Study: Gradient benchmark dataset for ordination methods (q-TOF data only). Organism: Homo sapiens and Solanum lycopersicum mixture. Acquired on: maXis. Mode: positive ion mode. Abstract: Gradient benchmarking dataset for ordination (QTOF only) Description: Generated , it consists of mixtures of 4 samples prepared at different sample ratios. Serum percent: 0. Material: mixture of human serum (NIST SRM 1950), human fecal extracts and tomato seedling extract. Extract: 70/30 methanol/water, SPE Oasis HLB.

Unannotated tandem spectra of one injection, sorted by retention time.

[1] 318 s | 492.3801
104.1051	100
132.1014	31
165.0915	14
179.0703	9
133.1028	6
105.1084	5
145.1008	4
161.1325	3
109.1000	3
149.0940	3
203.1822	3
203.1066	3
132.0738	3
163.1445	3

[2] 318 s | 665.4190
129.1013	100
223.0740	94
272.1604	77
171.1122	73
393.1797	41
210.1229	40
254.1507	32
121.1021	13
622.0298	12
353.3065	11
375.1684	11
167.1149	10
149.1311	10
273.1676	9

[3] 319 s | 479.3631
165.0906	100
205.1205	36
166.0928	25
149.0932	21
191.1042	9
443.3501	9
308.2923	9
203.1052	9
176.9876	7
111.0783	7
135.1173	6
123.1148	6
121.1009	5
205.1996	5

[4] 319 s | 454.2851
313.2732	100
155.0096	38
314.2759	24
98.9830	22
257.2492	12
282.2773	8
95.0839	7
239.2358	5
175.1084	4
135.0799	3
177.0894	2
109.0982	2
137.0587	2
258.2456	2

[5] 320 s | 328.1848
131.0480	100
103.0527	46
161.0591	19
152.1057	8
132.0504	8
162.0626	7
131.0218	5
135.0444	4
227.1055	4
262.2196	4
169.0602	3
186.0622	3
104.0559	3
197.0593	3

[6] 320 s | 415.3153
177.0893	100
163.0739	84
191.1065	69
137.0582	35
135.0803	23
147.1146	18
178.0917	13
161.1292	13
135.1150	11
117.0676	11
205.1246	10
175.1437	10
133.1000	9
164.0784	9

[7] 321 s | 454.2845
313.2731	100
314.2769	23
257.2471	11
282.2790	8
155.0101	6
109.0999	5
239.2363	4
98.9821	3
95.0841	3
203.1803	2
123.1159	2
283.2838	2
315.2787	2
175.1115	2

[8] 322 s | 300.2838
282.2790	100
254.2840	28
300.2868	21
283.2880	19
284.2929	14
266.2835	11
252.2688	7
285.2931	4
133.0630	4
136.1095	4
173.1335	3
255.2677	3

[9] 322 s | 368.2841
226.2536	100
227.2558	19
322.2875	16
95.0848	10
115.0485	8
340.2931	8
254.2447	7
323.2870	5
173.0274	5
149.1284	4
323.1497	3
186.1043	3
156.9868	3
218.0707	3

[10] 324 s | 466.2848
325.2731	100
326.2766	23
151.0748	16
294.2787	12
295.2832	7
275.1548	6
109.0990	5
155.0082	4
191.1093	4
327.2778	4
121.0995	4
107.0840	3
149.1361	2
135.1082	2

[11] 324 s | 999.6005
437.3075	100
235.1347	95
173.1315	38
201.1628	35
481.2910	34
187.1484	34
203.1775	32
435.2930	31
391.3009	30
438.3067	30
453.3006	25
455.3178	23
409.3098	21
439.3165	20

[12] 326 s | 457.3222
313.2743	100
155.0102	82
314.2753	39
98.9839	38
149.0953	21
185.1342	16
193.1619	16
191.1398	15
165.0899	14
147.1172	14
133.0990	13
282.2763	13
145.1007	13
175.1486	12

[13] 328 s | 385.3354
130.0858	100
84.0793	75
147.1106	60
131.0896	24
161.1310	16
322.3090	15
145.0993	15
227.1767	10
85.0826	9
119.0848	8
175.1461	7
135.1137	7
107.0801	6
213.1652	6

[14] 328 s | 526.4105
322.3099	100
385.3436	96
130.0854	84
386.3446	34
114.0917	29
323.3175	22
368.3199	20
256.2632	18
367.3301	15
84.0803	9
324.3203	8
387.3463	8
189.1217	7
151.0743	7

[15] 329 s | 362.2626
123.0430	100
86.0934	11
112.0768	10
93.0691	10
339.2212	9
252.2281	9
124.0474	6
123.0806	6
319.1854	5
107.0465	5
137.0590	5
357.2296	5
252.9648	5
119.0844	5

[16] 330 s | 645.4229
203.0526	100
645.4324	68
465.3683	45
466.3693	12
204.0545	8
622.0373	3
177.0058	3
173.0171	2
466.3177	2
331.1836	2

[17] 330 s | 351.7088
177.0064	100
98.9744	86
309.2888	62
158.9944	45
109.0981	24
119.0848	21
121.1018	20
265.2634	19
189.1664	19
134.9954	18
147.1150	17
107.0872	17
116.9865	15
133.0996	15

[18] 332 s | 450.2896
278.2824	100
296.2947	35
165.0904	33
279.2856	17
348.3317	14
313.2717	11
149.0980	8
282.2821	7
175.1105	7
155.0114	6
297.2947	5
376.2629	5
121.1001	5
159.1172	4

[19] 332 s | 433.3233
415.3210	100
255.2090	88
107.0852	78
273.2223	62
397.3113	60
147.1145	53
187.1468	49
165.0907	49
159.1136	44
173.1341	44
145.1000	43
161.1317	42
133.1008	41
213.1618	41

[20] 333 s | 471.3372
412.3218	100
255.2086	93
365.2853	42
394.3123	41
256.2132	27
165.0932	24
161.1321	21
187.1480	20
413.3182	18
175.1465	17
454.3310	17
395.3132	16
133.0997	15
449.1973	15

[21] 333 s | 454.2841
313.2729	100
314.2761	20
282.2787	17
283.2833	3
239.2366	3
155.0094	3
98.9826	2
173.0190	2

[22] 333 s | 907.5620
313.2729	100
454.2917	84
436.2815	26
314.2763	19
455.2954	19
393.2399	11
437.2853	7
282.2784	7
216.0620	6
456.2977	4
155.0105	3
394.2420	2

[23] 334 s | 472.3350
255.2101	100
412.3198	93
449.1973	53
308.9443	36
472.3405	35
394.3073	31
165.0887	31
365.2835	26
313.2714	25
228.9790	24
161.1301	24
467.2086	24
413.3238	21
364.9719	20

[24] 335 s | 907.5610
313.2732	100
454.2921	71
436.2814	23
314.2768	20
455.2960	17
393.2401	10
282.2795	7
216.0625	6
437.2858	5
315.2796	2
456.2983	2
155.0100	2

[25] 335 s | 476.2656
433.2317	100
313.2733	54
165.0900	44
195.0015	24
434.2348	22
415.2192	20
314.2769	12
308.9460	11
449.1961	9
353.2622	8
120.9646	8
190.9625	7
413.3270	6
176.9907	6

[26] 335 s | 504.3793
104.1055	100
501.3558	48
132.0999	36
502.3586	27
105.1054	7
337.2722	7
338.2753	5
169.0926	5
502.3122	5
268.2988	3
165.0887	3
194.9993	3
95.0858	3
313.2755	3

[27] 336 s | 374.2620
123.0429	100
163.0748	15
149.0596	12
301.1801	7
107.0482	7
124.0452	7
147.0785	4
103.0513	4
131.0484	4
109.1000	3
145.0645	3
137.0574	3
177.0887	3
95.0849	3

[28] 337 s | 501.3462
337.2735	100
499.3698	87
104.1063	59
203.0687	35
338.2745	23
132.0973	17
498.3365	16
483.3439	13
109.0998	12
161.1305	10
339.2175	10
437.2108	10
129.1010	9
412.3843	9

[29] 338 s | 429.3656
149.0955	100
189.1268	82
175.1105	33
203.1431	17
150.0983	13
174.1038	12
109.0998	11
161.1310	11
176.1138	7
296.2944	6
411.3575	5
93.0699	5
159.1124	5
133.0993	5

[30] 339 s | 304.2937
212.2372	100
91.0517	48
213.2399	11
190.9610	6
173.1304	4
302.3040	4
145.1013	3
214.2390	3
131.0887	3
92.0606	3
109.1030	3
183.8640	3
105.0714	2
178.0761	2
